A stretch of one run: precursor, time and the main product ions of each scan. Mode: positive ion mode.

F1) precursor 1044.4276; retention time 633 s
strong (>30%): 102.0914 924.3178 671.8415 984.3326 1009.7305 923.2786 672.8394 674.8557 963.6278 144.1046

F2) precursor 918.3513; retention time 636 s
strong (>30%): 918.3476 613.8900
medium (5-30%): 614.8960 612.8845

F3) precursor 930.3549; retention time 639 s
strong (>30%): 930.3491
medium (5-30%): 626.8981 625.8931 627.9084 610.8695
weak (<5%): 609.8636 628.9128 611.8782 612.8829 629.9187

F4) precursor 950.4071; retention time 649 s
strong (>30%): 950.4095 645.9445
medium (5-30%): 613.8917
weak (<5%): 644.9426 646.9501 612.8864 614.8879

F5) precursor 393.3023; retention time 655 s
strong (>30%): 149.0230 150.0261 151.0284
medium (5-30%): 281.1650 168.0370 167.0329 280.1622 169.0375
weak (<5%): 71.0868 57.0729

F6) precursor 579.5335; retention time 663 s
strong (>30%): 301.1410 579.5332

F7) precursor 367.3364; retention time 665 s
strong (>30%): 88.1134 89.1165
medium (5-30%): 367.3376

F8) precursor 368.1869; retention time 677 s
strong (>30%): 88.1127 89.1160
medium (5-30%): 90.1193

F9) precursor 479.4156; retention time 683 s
strong (>30%): 88.1129
medium (5-30%): 89.1162

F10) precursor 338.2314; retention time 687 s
strong (>30%): 59.0629
medium (5-30%): 60.0831 60.0659 149.0229 88.1130 279.1571 321.3119
weak (<5%): 195.0086

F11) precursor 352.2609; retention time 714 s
strong (>30%): 74.0980

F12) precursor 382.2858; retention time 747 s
strong (>30%): 102.1285 103.1320 301.1388
medium (5-30%): 104.1327
weak (<5%): 150.0264 149.0235 59.0616 88.1141

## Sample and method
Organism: Mus musculus
Sample: material: lipid standards; strain: C57BL/6; run type: standard
Title: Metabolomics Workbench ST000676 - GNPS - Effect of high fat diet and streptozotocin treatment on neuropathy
